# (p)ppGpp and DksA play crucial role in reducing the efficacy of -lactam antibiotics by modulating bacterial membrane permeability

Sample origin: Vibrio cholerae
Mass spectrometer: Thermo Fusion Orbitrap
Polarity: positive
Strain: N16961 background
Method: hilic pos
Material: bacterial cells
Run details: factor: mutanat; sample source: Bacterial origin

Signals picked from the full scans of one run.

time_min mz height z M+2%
4.34 196.9524 4.2e3 - -
4.37 116.0529 1.0e4 - -
4.37 184.1445 8.6e3 - -
4.37 273.8032 6.2e3 - -
4.37 926.3549 5.7e3 - -
4.37 107.0704 5.4e3 - -
4.37 220.9016 5.3e3 - -
4.37 217.1547 5.3e3 - -
4.40 733.9963 5.6e4 - -
4.40 754.9258 5.4e4 - -
4.40 731.9992 4.6e4 - -
4.40 735.9936 4.2e4 - -
4.40 756.9232 4.2e4 - -
4.40 752.9288 3.9e4 - -
4.40 758.9200 2.6e4 - -
4.40 750.9315 2.0e4 - -
4.40 253.1159 1.3e4 - -
4.40 781.8466 8.3e3 - -
4.40 213.1234 6.5e3 - -
4.40 806.6956 4.6e3 - -
4.43 611.1848 7.6e3 - -
4.43 306.2429 7.3e3 - -
4.43 284.2949 7.2e3 - -
4.43 808.6926 5.4e3 - -
4.43 199.2057 5.0e3 - -
4.43 438.3791 4.7e3 - -
4.43 332.3313 4.3e3 - -
4.46 402.2124 3.8e4 1 -
4.46 213.8472 1.3e4 - -
4.46 219.1340 1.2e4 - -
4.46 349.7333 5.7e3 - -
4.49 231.1340 5.5e4 1 -
4.49 175.0900 1.7e4 - -
4.49 206.0668 1.2e4 - -
4.49 118.0652 5.5e3 - -
4.49 113.0598 4.8e3 - -
4.49 502.2649 4.5e3 - -
4.52 269.0899 4.1e4 - -
4.52 289.1871 3.6e4 1 -
4.52 361.1394 1.4e4 - -
4.52 353.8268 1.0e4 - -
4.52 345.7385 9.8e3 - -
4.52 365.7073 9.2e3 - -
4.52 337.8529 9.0e3 - -
4.52 439.6398 8.2e3 - -
4.52 205.9616 7.9e3 - -
4.52 373.8893 7.0e3 - -
4.52 281.8916 5.1e3 - -
4.55 758.2218 1.2e4 - -
4.55 497.5983 8.7e3 - -
4.55 299.9567 7.2e3 - -
4.55 493.6038 6.4e3 - -
4.55 246.1271 6.1e3 - -
4.55 411.7855 6.0e3 - -
4.58 239.1867 2.4e4 - -
4.58 184.1332 2.0e4 - -
4.58 287.7799 1.7e4 - -
4.58 279.8942 9.7e3 - -
4.58 355.8242 8.8e3 - -
4.58 632.4213 7.3e3 - -
4.58 764.3488 6.2e3 - -
4.58 487.7154 5.9e3 - -
4.58 550.6288 5.3e3 - -
4.58 317.9281 5.0e3 - -
4.58 501.6920 4.8e3 - -
4.58 433.2416 4.5e3 - -
4.61 466.5847 1.3e4 - -
4.61 636.4157 1.0e4 - -
4.61 346.2226 8.2e3 - -
4.61 429.7567 8.2e3 - -
4.61 622.4390 7.9e3 - -
4.61 427.7596 7.7e3 - -
4.61 263.9204 7.5e3 - -
4.61 722.5097 7.4e3 - -
4.61 569.5336 7.0e3 - -
4.61 513.5723 6.7e3 - -
4.61 339.8502 6.6e3 - -
4.61 226.0241 6.3e3 - -
4.61 503.6896 6.0e3 - -
4.61 291.7749 4.8e3 - -
4.61 169.0374 4.5e3 - -
4.63 470.5792 2.8e4 - -
4.63 468.5819 2.8e4 - -
4.63 318.7195 2.5e4 - -
4.63 180.1019 2.0e4 - -
4.63 542.5145 1.9e4 - -
4.63 241.9980 1.7e4 - -
4.63 634.4184 1.3e4 - -
4.63 280.0967 9.5e3 - -
4.63 495.6010 9.3e3 - -
4.63 103.0543 9.0e3 - -
4.63 474.5740 8.0e3 - -
4.63 530.5352 7.9e3 - -
4.63 710.3485 7.0e3 - -
4.63 435.6451 6.6e3 - -
4.66 334.6935 3.6e4 - -
4.66 486.5532 2.6e4 - -
4.66 472.5766 2.0e4 - -
4.66 560.4858 1.7e4 - -
4.66 488.5506 1.6e4 - -
